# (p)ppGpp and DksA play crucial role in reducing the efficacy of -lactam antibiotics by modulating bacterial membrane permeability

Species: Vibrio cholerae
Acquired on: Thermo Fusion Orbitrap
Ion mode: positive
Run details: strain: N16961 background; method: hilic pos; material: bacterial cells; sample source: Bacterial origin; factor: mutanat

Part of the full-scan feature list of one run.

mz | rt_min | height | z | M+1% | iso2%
163.1230 | 20.17 | 1.3e4 | - | - | -
686.2007 | 20.17 | 1.2e4 | 1 | 44 | -
111.0918 | 20.17 | 9.9e3 | - | - | -
364.7330 | 20.17 | 9.0e3 | - | - | -
408.7229 | 20.17 | 7.4e3 | - | - | -
649.4806 | 20.17 | 7.0e3 | - | - | -
482.6556 | 20.17 | 5.2e3 | - | - | -
520.6296 | 20.17 | 4.6e3 | - | - | -
386.6939 | 20.20 | 8.7e3 | - | - | -
758.2218 | 20.23 | 3.3e4 | 1 | 56 | 38
221.1107 | 20.23 | 2.1e4 | - | - | -
228.8179 | 20.23 | 1.1e4 | - | - | -
320.7222 | 20.23 | 1.1e4 | - | - | -
203.0811 | 20.23 | 7.6e3 | - | - | -
410.7203 | 20.23 | 5.9e3 | - | - | -
562.6273 | 20.23 | 5.7e3 | - | - | -
328.7356 | 20.23 | 5.5e3 | - | - | -
304.3000 | 20.26 | 1.2e4 | - | - | -
269.8137 | 20.26 | 5.8e3 | - | - | -
570.5357 | 20.26 | 5.1e3 | - | - | -
656.5825 | 20.29 | 1.2e4 | - | - | -
304.7481 | 20.29 | 7.8e3 | - | - | -
400.6705 | 20.32 | 1.6e4 | - | - | -
832.2406 | 20.32 | 1.2e4 | - | - | -
402.6680 | 20.32 | 9.0e3 | - | - | -
368.7224 | 20.32 | 7.2e3 | - | - | -
698.2550 | 20.32 | 5.3e3 | - | - | -
144.1384 | 20.35 | 1.3e4 | - | - | -
244.2636 | 20.35 | 7.4e3 | - | - | -
394.6550 | 20.35 | 5.8e3 | - | - | -
436.6473 | 20.35 | 4.8e3 | - | - | -
207.1591 | 20.35 | 4.7e3 | - | - | -
94.9297 | 20.38 | 5.2e4 | - | - | -
242.7948 | 20.38 | 2.6e4 | - | - | -
316.7274 | 20.38 | 1.8e4 | - | - | -
226.8208 | 20.38 | 1.6e4 | - | - | -
384.6964 | 20.38 | 1.5e4 | - | - | -
392.6581 | 20.38 | 1.1e4 | - | - | -
343.7463 | 20.38 | 7.0e3 | - | - | -
308.7719 | 20.38 | 6.5e3 | - | - | -
534.5591 | 20.38 | 6.4e3 | - | - | -
219.1744 | 20.38 | 6.4e3 | - | - | -
510.5801 | 20.38 | 4.9e3 | - | - | -
258.2792 | 20.40 | 2.1e4 | - | - | -
536.6036 | 20.40 | 6.9e3 | - | - | -
834.2387 | 20.40 | 6.8e3 | - | - | -
657.5860 | 20.40 | 6.2e3 | - | - | -
230.2479 | 20.40 | 5.7e3 | - | - | -
334.7903 | 20.40 | 4.8e3 | - | - | -
318.7248 | 20.43 | 2.1e4 | - | - | -
300.7534 | 20.43 | 1.4e4 | - | - | -
450.7206 | 20.43 | 6.2e3 | - | - | -
312.7614 | 20.43 | 5.1e3 | - | - | -
448.6185 | 20.43 | 4.7e3 | - | - | -
907.2599 | 20.46 | 6.3e3 | - | - | -
677.5116 | 20.46 | 5.8e3 | - | - | -
108.0809 | 20.46 | 5.6e3 | - | - | -
292.7927 | 20.46 | 5.3e3 | - | - | -
481.6243 | 20.46 | 5.2e3 | - | - | -
398.6731 | 20.49 | 1.4e4 | - | - | -
215.2231 | 20.49 | 9.0e3 | - | - | -
684.6137 | 20.49 | 8.5e3 | - | - | -
221.1384 | 20.49 | 5.5e3 | - | - | -
244.7920 | 20.52 | 2.0e4 | - | - | -
277.2653 | 20.52 | 1.6e4 | - | - | -
374.6860 | 20.52 | 9.6e3 | - | - | -
833.2412 | 20.52 | 7.9e3 | - | - | -
169.0374 | 20.52 | 6.3e3 | - | - | -
249.1961 | 20.52 | 6.3e3 | - | - | -
217.1071 | 20.52 | 5.7e3 | - | - | -
334.1122 | 20.55 | 1.7e4 | - | - | -
268.2384 | 20.55 | 1.3e4 | - | - | -
532.5617 | 20.55 | 9.2e3 | - | - | -
474.6031 | 20.55 | 7.2e3 | - | - | -
284.7795 | 20.55 | 6.0e3 | - | - | -
358.7121 | 20.55 | 4.8e3 | - | - | -
376.6836 | 20.58 | 1.3e4 | - | - | -
458.6290 | 20.58 | 8.5e3 | - | - | -
366.7250 | 20.58 | 5.4e3 | - | - | -
254.2227 | 20.61 | 2.8e4 | 1 | 17 | -
247.1805 | 20.61 | 1.4e4 | - | - | -
378.6810 | 20.61 | 7.5e3 | - | - | -
325.1912 | 20.61 | 4.7e3 | - | - | -
390.6600 | 20.64 | 9.5e3 | - | - | -
227.2118 | 20.64 | 7.4e3 | - | - | -
286.7766 | 20.67 | 6.5e3 | - | - | -
394.3468 | 20.67 | 5.6e3 | - | - | -
240.2071 | 20.70 | 2.3e4 | - | - | -
127.1231 | 20.70 | 7.7e3 | - | - | -
213.1962 | 20.73 | 1.5e4 | - | - | -
269.0995 | 20.79 | 7.1e3 | - | - | -
157.1700 | 20.79 | 4.6e3 | - | - | -
246.7897 | 20.82 | 6.6e3 | - | - | -
133.0860 | 20.82 | 5.1e3 | - | - | -
226.1914 | 20.85 | 4.6e4 | 1 | 14 | -
200.1839 | 20.85 | 6.5e3 | - | - | -
167.1543 | 20.85 | 6.0e3 | - | - | -
538.1627 | 20.85 | 5.0e3 | - | - | -
448.6186 | 20.85 | 4.9e3 | - | - | -
658.5099 | 20.91 | 5.1e3 | - | - | -
461.0569 | 20.91 | 4.6e3 | - | - | -
212.1183 | 20.94 | 9.2e3 | - | - | -
124.0870 | 20.94 | 5.4e3 | - | - | -
179.1543 | 20.94 | 4.8e3 | - | - | -
185.1649 | 20.97 | 2.1e4 | - | - | -
182.1904 | 20.97 | 1.4e4 | - | - | -
190.8232 | 20.97 | 5.4e3 | - | - | -
308.2333 | 20.97 | 5.2e3 | - | - | -
212.1758 | 21.00 | 2.0e4 | - | - | -
473.2648 | 21.00 | 7.9e3 | - | - | -
674.4066 | 21.00 | 5.1e3 | - | - | -
198.1601 | 21.03 | 6.2e3 | - | - | -
331.7618 | 21.03 | 5.9e3 | - | - | -
499.5957 | 21.06 | 7.3e3 | - | - | -
307.1905 | 21.06 | 5.0e3 | - | - | -
226.1591 | 21.08 | 5.8e3 | - | - | -
438.6312 | 21.08 | 4.9e3 | - | - | -
512.5643 | 21.08 | 4.6e3 | - | - | -
206.1539 | 21.11 | 8.6e3 | - | - | -
157.1336 | 21.11 | 5.0e3 | - | - | -
425.6632 | 21.11 | 5.0e3 | - | - | -
364.3422 | 21.11 | 4.6e3 | - | - | -
138.0663 | 21.14 | 4.3e4 | - | - | -
155.1543 | 21.14 | 7.2e3 | - | - | -
400.6415 | 21.14 | 6.0e3 | - | - | -
464.6613 | 21.14 | 5.8e3 | - | - | -
192.1747 | 21.17 | 6.6e3 | - | - | -
538.5936 | 21.17 | 5.3e3 | - | - | -
557.5542 | 21.17 | 5.2e3 | - | - | -
532.5326 | 21.17 | 4.8e3 | - | - | -
649.4583 | 21.20 | 5.2e3 | - | - | -
555.5569 | 21.23 | 7.6e3 | - | - | -
904.3896 | 21.23 | 5.1e3 | - | - | -
795.3260 | 21.23 | 4.7e3 | - | - | -
342.6829 | 21.26 | 5.2e3 | - | - | -
72.0809 | 21.26 | 5.1e3 | - | - | -
640.4107 | 21.26 | 4.7e3 | - | - | -
246.1601 | 21.29 | 5.2e3 | - | - | -
314.7988 | 21.32 | 7.4e3 | - | - | -
663.4353 | 21.32 | 6.0e3 | - | - | -
367.7048 | 21.32 | 5.4e3 | - | - | -
752.3327 | 21.32 | 5.1e3 | - | - | -
184.1808 | 21.32 | 4.9e3 | - | - | -
232.1445 | 21.35 | 5.2e3 | - | - | -
218.1540 | 21.35 | 4.8e3 | - | - | -
221.1384 | 21.38 | 5.2e3 | - | - | -
197.8733 | 21.41 | 6.7e3 | - | - | -
712.3454 | 21.41 | 5.8e3 | - | - | -
192.1383 | 21.44 | 1.5e4 | - | - | -
382.6700 | 21.44 | 6.3e3 | - | - | -
614.4500 | 21.44 | 6.1e3 | - | - | -
612.1818 | 21.47 | 5.1e3 | - | - | -
583.5104 | 21.47 | 4.8e3 | - | - | -
390.7289 | 21.47 | 4.6e3 | - | - | -
178.1227 | 21.50 | 3.3e4 | 1 | 16 | -
185.1478 | 21.50 | 5.1e3 | - | - | -
240.8662 | 21.59 | 5.7e3 | - | - | -
468.3897 | 21.59 | 5.0e3 | - | - | -
750.3356 | 21.62 | 6.1e3 | - | - | -
372.3191 | 21.62 | 4.6e3 | - | - | -
101.0962 | 21.71 | 5.0e3 | - | - | -
943.2902 | 21.71 | 4.6e3 | - | - | -
143.1180 | 21.74 | 6.0e4 | 1 | 10 | -
794.7874 | 21.74 | 6.4e3 | - | - | -
310.3105 | 21.74 | 5.6e3 | - | - | -
957.1960 | 21.74 | 5.4e3 | - | - | -
112.0758 | 21.76 | 5.2e3 | - | - | -
267.1721 | 21.82 | 4.8e3 | - | - | -
184.1445 | 21.85 | 3.9e4 | - | - | -
101.1075 | 21.85 | 7.1e3 | - | - | -
784.2805 | 21.85 | 6.7e3 | - | - | -
768.3068 | 21.85 | 6.1e3 | - | - | -
329.7646 | 21.85 | 5.7e3 | - | - | -
614.4499 | 21.85 | 5.1e3 | - | - | -
178.1339 | 21.88 | 1.2e4 | - | - | -
351.3300 | 21.88 | 5.3e3 | - | - | -
721.3931 | 21.91 | 6.1e3 | - | - | -
226.1591 | 21.91 | 5.1e3 | - | - | -
978.1250 | 21.94 | 5.2e3 | - | - | -
612.1815 | 21.97 | 5.0e3 | - | - | -
750.3359 | 21.97 | 4.6e3 | - | - | -
953.2013 | 22.00 | 5.5e3 | - | - | -
941.2928 | 22.00 | 5.3e3 | - | - | -
207.1591 | 22.00 | 4.6e3 | - | - | -
390.7289 | 22.03 | 5.7e3 | - | - | -
764.3488 | 22.03 | 5.3e3 | - | - | -
330.9488 | 22.06 | 5.9e3 | - | - | -
133.0860 | 22.06 | 4.7e3 | - | - | -
944.2511 | 22.06 | 4.6e3 | - | - | -
583.5101 | 22.06 | 4.6e3 | - | - | -
567.5365 | 22.09 | 6.2e3 | - | - | -
124.0870 | 22.09 | 5.4e3 | - | - | -
928.3525 | 22.09 | 4.7e3 | - | - | -
128.1435 | 22.12 | 1.5e4 | - | - | -
703.4218 | 22.12 | 4.7e3 | - | - | -
766.3095 | 22.15 | 6.0e3 | - | - | -
464.6614 | 22.15 | 5.2e3 | - | - | -
819.3627 | 22.15 | 5.0e3 | - | - | -
153.1274 | 22.15 | 4.9e3 | - | - | -
805.7343 | 22.18 | 5.6e3 | - | - | -
525.2808 | 22.21 | 4.9e3 | - | - | -
263.2493 | 22.21 | 4.8e3 | - | - | -
306.3004 | 22.24 | 5.9e3 | - | - | -
190.8232 | 22.24 | 5.5e3 | - | - | -
367.7048 | 22.24 | 5.0e3 | - | - | -
99.0806 | 22.27 | 7.8e3 | - | - | -
299.0541 | 22.30 | 5.8e3 | - | - | -
144.1383 | 22.30 | 4.6e3 | - | - | -
994.0991 | 22.33 | 7.1e3 | - | - | -
197.8733 | 22.33 | 5.4e3 | - | - | -
159.1128 | 22.33 | 5.0e3 | - | - | -
376.2596 | 22.36 | 4.0e4 | - | - | -
789.4674 | 22.36 | 1.1e4 | - | - | -
894.4074 | 22.36 | 4.7e3 | - | - | -
372.3190 | 22.36 | 4.6e3 | - | - | -
251.9811 | 22.39 | 5.6e3 | - | - | -
627.4923 | 22.39 | 5.0e3 | - | - | -
813.7198 | 22.39 | 4.6e3 | - | - | -
912.3784 | 22.41 | 6.1e3 | - | - | -
839.6043 | 22.41 | 6.0e3 | - | - | -
941.2930 | 22.41 | 5.2e3 | - | - | -
467.1680 | 22.41 | 5.1e3 | - | - | -
566.4780 | 22.41 | 5.1e3 | - | - | -
712.3454 | 22.41 | 4.9e3 | - | - | -
192.1747 | 22.44 | 5.4e3 | - | - | -
364.3422 | 22.44 | 5.4e3 | - | - | -
131.1180 | 22.44 | 5.3e3 | - | - | -
240.8662 | 22.47 | 6.1e3 | - | - | -
974.1307 | 22.53 | 5.7e3 | - | - | -
964.2196 | 22.53 | 5.4e3 | - | - | -
306.2721 | 22.53 | 5.1e3 | - | - | -
886.4934 | 22.56 | 5.1e3 | - | - | -
907.4232 | 22.56 | 5.0e3 | - | - | -
760.2205 | 22.56 | 4.8e3 | - | - | -
770.3040 | 22.59 | 4.7e3 | - | - | -
768.5383 | 22.62 | 1.5e4 | - | - | -
473.2648 | 22.62 | 1.3e4 | - | - | -
453.1676 | 22.62 | 8.9e3 | - | - | -
849.5904 | 22.62 | 5.2e3 | - | - | -
329.1725 | 22.65 | 5.5e3 | - | - | -
377.2630 | 22.68 | 7.3e3 | - | - | -
936.2659 | 22.68 | 6.5e3 | - | - | -
511.1942 | 22.68 | 4.9e3 | - | - | -
306.2640 | 22.68 | 4.9e3 | - | - | -
99.1170 | 22.71 | 4.6e3 | - | - | -
754.9259 | 22.77 | 4.6e3 | - | - | -
792.7906 | 22.80 | 5.9e3 | - | - | -
318.8786 | 22.80 | 5.1e3 | - | - | -
388.3423 | 22.86 | 5.3e3 | - | - | -
912.3783 | 22.86 | 4.7e3 | - | - | -
